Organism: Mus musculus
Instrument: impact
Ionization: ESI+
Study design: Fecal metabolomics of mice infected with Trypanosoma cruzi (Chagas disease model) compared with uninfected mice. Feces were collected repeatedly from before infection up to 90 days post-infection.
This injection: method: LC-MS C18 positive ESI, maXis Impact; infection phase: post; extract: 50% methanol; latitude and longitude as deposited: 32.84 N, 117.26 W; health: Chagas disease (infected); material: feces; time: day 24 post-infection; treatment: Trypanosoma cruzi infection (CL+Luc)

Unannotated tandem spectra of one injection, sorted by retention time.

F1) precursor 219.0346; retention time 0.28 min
+++ over 33%: [147.0181, 129.0082, 119.0235, 101.0133, 143.0238, 131.0233]
++ 8 to 33%: [161.0333, 137.0349, 173.0340, 149.0336, 113.0128, 83.0029, 103.0113, 120.0245]

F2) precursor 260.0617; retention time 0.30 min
+++ over 33%: [147.0182, 129.0081]
++ 8 to 33%: [143.0230, 119.0231, 161.0336, 173.0346, 219.0381, 101.0126, 159.0189, 131.0237, 177.0277, 190.9921, 220.9859, 155.0229]

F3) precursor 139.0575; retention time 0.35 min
+++ over 33%: [93.0499, 121.0442]
++ 8 to 33%: [137.0511, 110.0403, 119.0399, 95.0648, 139.0543]
+ up to 8%: [94.0472, 97.0434, 96.0707, 111.0418, 81.0508, 120.0394, 82.0474]

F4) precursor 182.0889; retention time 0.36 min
+++ over 33%: [91.0599, 136.0804, 119.0534, 123.0489, 95.0544]
++ 8 to 33%: [107.0541, 105.0503, 147.0486, 131.0234, 149.0343]
+ up to 8%: [171.0294, 118.0701, 113.0123, 120.0598]

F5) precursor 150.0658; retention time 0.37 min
+++ over 33%: [86.9987, 84.0503, 105.0081, 128.0246]
++ 8 to 33%: [123.0192, 146.0340, 61.0184, 68.9883, 96.9938, 110.0127, 100.0296, 87.9994, 110.0399, 133.0375]

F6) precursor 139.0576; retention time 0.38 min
+++ over 33%: [93.0500, 121.0445, 137.0508]
++ 8 to 33%: [110.0402, 119.0406, 139.0547, 95.0654]
+ up to 8%: [94.0504, 66.0407, 120.0404, 92.0298, 122.0451, 82.0462, 97.0445]

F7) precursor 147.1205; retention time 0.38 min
+++ over 33%: [84.0865, 84.0505]
++ 8 to 33%: [100.1173, 85.0929]
+ up to 8%: [102.0588, 87.0480, 86.9991, 101.1217, 67.0605, 61.0178, 84.9641, 105.0113, 119.0538, 74.0309]

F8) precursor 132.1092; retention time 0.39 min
+++ over 33%: [86.1023]
++ 8 to 33%: [84.0863, 69.0761]
+ up to 8%: [70.0725, 87.1060, 84.9662]

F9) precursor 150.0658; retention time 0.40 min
+++ over 33%: [84.0504, 86.9980, 105.0086, 61.0182, 128.0243]
++ 8 to 33%: [123.0181, 102.0596, 133.0351, 110.0396, 74.0292, 87.0307, 68.9897, 100.0297, 96.9939]

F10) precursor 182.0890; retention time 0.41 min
+++ over 33%: [91.0601, 136.0802, 119.0536, 95.0546, 123.0492]
++ 8 to 33%: [107.0544, 105.0501, 147.0483]
+ up to 8%: [118.0707, 77.0438, 103.0595, 109.0702, 137.0829, 149.0349]

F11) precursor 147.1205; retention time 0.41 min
+++ over 33%: [84.0865, 84.0507, 100.1177]
++ 8 to 33%: [85.0938, 61.0184]
+ up to 8%: [85.0542, 91.0593, 102.0605, 101.1215, 82.0706, 92.0626, 86.9999, 130.0910, 133.0587]

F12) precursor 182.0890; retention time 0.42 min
+++ over 33%: [91.0593, 136.0803, 119.0538, 95.0547, 123.0491]
++ 8 to 33%: [107.0547, 105.0490, 118.0700]
+ up to 8%: [147.0489, 92.0633, 77.0445, 137.0832, 149.0340, 103.0587]

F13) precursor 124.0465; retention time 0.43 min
+++ over 33%: [124.0440, 80.0554, 78.0406, 96.0494]
+ up to 8%: [81.0577, 79.0453, 106.0316, 102.9775]

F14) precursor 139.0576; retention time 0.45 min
+++ over 33%: [93.0501, 121.0447, 137.0506]
++ 8 to 33%: [110.0400, 119.0395, 139.0544, 94.0483, 95.0658]
+ up to 8%: [66.0405, 120.0411, 92.0295, 122.0483, 97.0452, 82.0450]

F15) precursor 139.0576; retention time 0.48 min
+++ over 33%: [93.0502, 137.0506, 121.0449, 110.0398, 119.0404]
++ 8 to 33%: [94.0472, 139.0549, 82.0460, 92.0300]
+ up to 8%: [95.0647, 120.0410, 111.0416, 120.0256, 97.0461]

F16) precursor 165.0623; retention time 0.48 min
+++ over 33%: [95.0548, 105.0502]
++ 8 to 33%: [119.0543, 123.0487, 91.0589, 124.0573, 149.0528, 84.9664]
+ up to 8%: [77.0451, 103.0598, 120.0606, 80.0545, 84.0878, 110.0395]

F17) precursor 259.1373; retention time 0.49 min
+++ over 33%: [84.0865, 195.1174, 213.1274, 86.1018]
++ 8 to 33%: [168.1057, 170.0849, 132.1055, 142.0554, 84.0502, 130.0534, 147.0193]
+ up to 8%: [122.1008, 114.0605, 128.0741]

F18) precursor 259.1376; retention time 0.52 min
+++ over 33%: [84.0866, 195.1164, 213.1276]
++ 8 to 33%: [86.1015, 132.1071, 170.0842, 168.1053, 130.0537, 142.0535, 114.0591]
+ up to 8%: [122.1026, 70.0718, 229.0474, 214.1335]

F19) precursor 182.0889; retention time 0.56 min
+++ over 33%: [91.0598, 136.0806, 119.0540, 95.0545, 123.0490]
++ 8 to 33%: [107.0543, 105.0498]
+ up to 8%: [147.0488, 77.0450, 118.0713, 92.0631, 120.0577, 109.0695, 137.0836]

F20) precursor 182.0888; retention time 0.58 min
+++ over 33%: [91.0597, 136.0803, 119.0541, 123.0486, 95.0545]
++ 8 to 33%: [107.0543, 105.0500]
+ up to 8%: [118.0701, 147.0489, 77.0446, 92.0634, 103.0598, 109.0697, 137.0833]

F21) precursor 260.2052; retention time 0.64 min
+++ over 33%: [84.0866]
++ 8 to 33%: [86.1020, 195.1184, 213.1261, 130.0544, 112.0561, 132.1078]
+ up to 8%: [129.1076, 147.0188, 170.0833, 128.0327, 214.1310, 168.1078, 130.0914]

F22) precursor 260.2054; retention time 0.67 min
+++ over 33%: [84.0866]
++ 8 to 33%: [86.1018, 213.1255, 195.1151, 130.0542, 170.0857]
+ up to 8%: [84.0489, 129.1061, 130.0899, 168.1053, 147.1172, 98.0655, 119.0222, 128.0318]

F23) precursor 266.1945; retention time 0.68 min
+++ over 33%: [221.1687, 136.0669, 137.1118]
++ 8 to 33%: [137.0500, 84.0866, 110.0764, 152.0618, 205.1720, 98.9803, 222.1713, 150.0614]
+ up to 8%: [120.0493, 164.1323, 235.0064]

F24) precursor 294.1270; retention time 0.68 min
+++ over 33%: [138.0592, 144.0699]
++ 8 to 33%: [126.0600, 88.0463, 84.0861, 230.1436, 144.1052, 136.0799, 249.1631, 96.0501]
+ up to 8%: [165.1086, 139.0646, 98.0655, 84.0506]

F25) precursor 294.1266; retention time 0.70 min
+++ over 33%: [138.0597, 144.0699]
++ 8 to 33%: [126.0601, 109.0332, 230.1445, 168.0697, 88.0446, 84.0492, 129.1075, 84.0866, 139.0620, 98.0660]
+ up to 8%: [144.1063, 96.0517]

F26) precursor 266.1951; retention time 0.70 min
+++ over 33%: [221.1686, 136.0663, 137.1120]
++ 8 to 33%: [137.0516, 152.0620, 110.0761, 222.1722, 205.1722, 84.0858, 98.9800, 150.0585, 166.0740, 163.1281, 116.9916]

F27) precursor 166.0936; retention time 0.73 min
+++ over 33%: [120.0857, 103.0594]
++ 8 to 33%: [105.0503]
+ up to 8%: [121.0888, 93.0757, 91.0596, 95.0547, 77.0452, 104.0631, 107.0544, 79.0596]

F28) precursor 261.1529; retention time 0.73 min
+++ over 33%: [84.0868, 86.1019]
++ 8 to 33%: [195.1163, 85.0909, 130.0898, 213.1261, 148.0648, 130.0531]
+ up to 8%: [84.0490, 129.1077, 246.0877, 98.0654, 142.0538, 119.0239]

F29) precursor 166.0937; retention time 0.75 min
+++ over 33%: [120.0856, 103.0595]
++ 8 to 33%: [105.0500]
+ up to 8%: [91.0599, 93.0755, 121.0885, 95.0546, 79.0601, 104.0628, 77.0444, 119.0780, 118.0701, 107.0547]

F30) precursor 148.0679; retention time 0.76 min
+++ over 33%: [84.0508, 84.0869]
++ 8 to 33%: [103.0607, 100.1173, 85.0909]
+ up to 8%: [91.0595, 102.0609, 105.0488]

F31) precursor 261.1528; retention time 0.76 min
+++ over 33%: [84.0864, 86.1023]
++ 8 to 33%: [102.0615, 84.0500, 213.1293, 148.0635, 130.0542, 129.1078, 130.0912]
+ up to 8%: [246.0943, 195.1178, 85.0898, 147.1171, 170.0840]

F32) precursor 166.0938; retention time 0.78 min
+++ over 33%: [120.0856, 103.0593]
++ 8 to 33%: [105.0500]
+ up to 8%: [91.0597, 93.0754, 121.0885, 95.0547, 79.0603, 104.0630, 77.0443, 107.0541, 119.0772]

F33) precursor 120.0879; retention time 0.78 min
+++ over 33%: [103.0588, 105.0499, 77.0442, 95.0550]
++ 8 to 33%: [91.0595, 120.0852, 104.0632]
+ up to 8%: [118.0717, 93.0719, 92.0628, 102.0517, 65.0456]

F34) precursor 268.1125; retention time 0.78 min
+++ over 33%: [136.0666, 221.1681]
++ 8 to 33%: [137.0505, 137.1121, 266.1902, 152.0616, 120.0860]
+ up to 8%: [120.0493, 222.1705, 123.0499, 84.0864, 110.0775, 150.0618, 153.0434]

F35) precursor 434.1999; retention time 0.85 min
+++ over 33%: [169.1011, 137.0502, 392.1811, 323.1618, 127.0904, 201.0717, 374.1689, 306.1382, 147.1151, 159.0621]
++ 8 to 33%: [416.1790, 257.1992, 110.0776, 266.1028]

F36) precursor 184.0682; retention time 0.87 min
+++ over 33%: [148.0438]
++ 8 to 33%: [97.9740, 150.0602, 166.0546, 113.9693, 131.9792, 136.0814, 91.0597]
+ up to 8%: [138.0618, 122.0650, 136.9579, 149.0483, 123.0494, 122.0266]

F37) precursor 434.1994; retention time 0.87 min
+++ over 33%: [137.0505, 169.1020, 201.0720, 323.1596, 127.0909]
++ 8 to 33%: [416.1795, 392.1834, 120.0862, 306.1308, 110.0738, 272.1448, 166.0891, 130.0919, 266.1042]

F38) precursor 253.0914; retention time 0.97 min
+++ over 33%: [137.0506, 136.0674, 149.0756]
++ 8 to 33%: [118.0688, 193.0635, 161.0765, 120.0854, 163.0541, 84.0857, 144.0493]
+ up to 8%: [207.0817, 208.0651, 234.9572, 162.0615]

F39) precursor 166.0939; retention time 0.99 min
+++ over 33%: [120.0855, 103.0593]
++ 8 to 33%: [105.0498, 91.0597]
+ up to 8%: [93.0752, 121.0887, 95.0543, 104.0625, 77.0446, 79.0601, 107.0541]

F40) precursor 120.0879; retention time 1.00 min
+++ over 33%: [103.0595, 105.0497]
++ 8 to 33%: [95.0537, 77.0448, 91.0600, 104.0617, 120.0857, 118.0700, 102.0518]
+ up to 8%: [93.0724, 117.0618, 92.0616, 78.0499, 106.0523]

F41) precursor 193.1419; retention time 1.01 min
+++ over 33%: [193.1379]
++ 8 to 33%: [135.0956, 84.0875, 175.1280, 107.0564]
+ up to 8%: [149.1113, 136.1051, 135.0498, 133.0819, 110.0729]

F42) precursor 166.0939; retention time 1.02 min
+++ over 33%: [120.0856, 103.0593]
++ 8 to 33%: [105.0499, 91.0599]
+ up to 8%: [121.0886, 93.0752, 104.0627, 79.0603, 95.0544, 77.0445, 119.0780, 107.0543]

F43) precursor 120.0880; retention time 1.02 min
+++ over 33%: [103.0596, 105.0497, 91.0596]
++ 8 to 33%: [77.0447, 95.0546, 120.0860, 102.0513, 118.0699, 104.0622]
+ up to 8%: [93.0758, 106.0541, 78.0485, 92.0628]

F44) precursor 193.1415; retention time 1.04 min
+++ over 33%: [193.1375]
++ 8 to 33%: [135.0962, 84.0863, 135.0481, 149.1102, 107.0560]
+ up to 8%: [136.1044, 175.1270, 116.9674]

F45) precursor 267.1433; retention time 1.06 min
+++ over 33%: [120.0858, 152.0603]
++ 8 to 33%: [120.0507, 153.0471, 166.0913, 163.1272]
+ up to 8%: [100.0821, 137.1117, 121.0898, 156.0815, 123.0470, 135.0360, 221.1656, 174.0809]

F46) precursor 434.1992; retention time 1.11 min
+++ over 33%: [169.1010, 201.0733, 392.1809]
++ 8 to 33%: [323.1590, 416.1831, 257.1999, 127.0918, 289.1753, 306.1331, 374.1653, 183.1175, 151.0904, 272.1457, 240.1742]

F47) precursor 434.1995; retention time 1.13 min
+++ over 33%: [169.1011, 201.0722, 323.1601, 392.1799, 127.0918]
++ 8 to 33%: [159.0630, 374.1724, 240.1757, 306.1342, 257.2008, 416.1826, 183.1167, 272.1469, 112.0439]

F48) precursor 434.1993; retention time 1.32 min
+++ over 33%: [169.1017, 201.0734, 392.1815, 127.0914, 323.1588]
++ 8 to 33%: [306.1339, 272.1452, 374.1696, 416.1782, 289.1714, 257.2000, 240.1749, 151.0915, 159.0638]

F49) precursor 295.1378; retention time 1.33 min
+++ over 33%: [120.0862]
++ 8 to 33%: [206.1218, 84.0869, 130.0569]
+ up to 8%: [293.1524, 103.0606, 152.0629, 149.0654, 130.0924, 166.0781, 207.1133, 232.0978, 107.0516]

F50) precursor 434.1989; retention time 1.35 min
+++ over 33%: [169.1014, 201.0732, 392.1804, 323.1588, 127.0906]
++ 8 to 33%: [416.1812, 272.1451, 257.2000, 306.1313, 159.0624, 289.1734, 240.1733, 374.1693, 112.0453]

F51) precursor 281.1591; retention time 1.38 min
+++ over 33%: [235.1855, 151.1276]
++ 8 to 33%: [247.0182, 236.1896, 219.1877, 188.0773, 146.0650, 130.0946, 229.0047, 177.1442]
+ up to 8%: [136.0818, 148.9959, 120.0848, 84.0869]

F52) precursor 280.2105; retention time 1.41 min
+++ over 33%: [235.1831, 151.1270]
++ 8 to 33%: [219.1919, 236.1880, 247.0162, 229.0043, 150.0828, 210.9985, 84.0860]
+ up to 8%: [136.0704, 86.1021, 150.1181, 152.1308, 213.9270]

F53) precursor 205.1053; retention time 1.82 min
+++ over 33%: [146.0646, 118.0702, 144.0849, 143.0763]
++ 8 to 33%: [132.0852, 130.0704, 142.0692, 159.0964, 188.0748, 115.0591, 170.0651, 117.0638, 147.0687, 162.0599]

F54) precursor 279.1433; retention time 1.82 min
+++ over 33%: [136.0810]
++ 8 to 33%: [116.0755, 137.0835, 91.0589, 119.0532, 72.0867]
+ up to 8%: [123.0836, 201.9243, 162.0586, 120.0838, 149.0261, 148.1199]

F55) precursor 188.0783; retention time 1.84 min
+++ over 33%: [118.0706, 143.0771, 115.0591, 142.0699]
++ 8 to 33%: [146.0648, 144.0841, 117.0624, 91.0594]
+ up to 8%: [155.0635, 116.0625, 130.0693, 84.0864, 119.0729, 170.0627]

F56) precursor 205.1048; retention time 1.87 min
+++ over 33%: [118.0701, 146.0644, 143.0774, 144.0854, 132.0856]
++ 8 to 33%: [142.0693, 130.0702, 115.0591, 188.0749, 159.0956, 170.0641, 117.0630, 91.0601]
+ up to 8%: [119.0732]

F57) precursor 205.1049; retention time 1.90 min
+++ over 33%: [118.0702, 146.0647, 143.0779, 144.0852]
++ 8 to 33%: [132.0855, 142.0699, 115.0592, 170.0648, 130.0696, 117.0643, 159.0958, 188.0743]
+ up to 8%: [147.0687, 119.0731]

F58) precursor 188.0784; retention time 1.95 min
+++ over 33%: [118.0701, 143.0769, 115.0596]
++ 8 to 33%: [144.0853, 142.0700, 146.0647, 91.0595, 117.0630, 116.0646, 155.0654, 170.0638]
+ up to 8%: [84.0875, 119.0751, 130.0694]

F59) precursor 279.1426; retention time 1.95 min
+++ over 33%: [136.0812]
++ 8 to 33%: [116.0757, 100.0822, 119.0534, 91.0592, 118.0901]
+ up to 8%: [120.0861, 137.0820, 107.0573, 110.0765, 149.0264, 130.0929, 186.9386, 169.9396]

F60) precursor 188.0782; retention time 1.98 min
+++ over 33%: [118.0700, 143.0771, 115.0588, 146.0652]
++ 8 to 33%: [142.0701, 144.0853, 117.0627, 91.0598, 170.0647]
+ up to 8%: [119.0720, 155.0646, 116.0633, 132.0849, 128.0564]
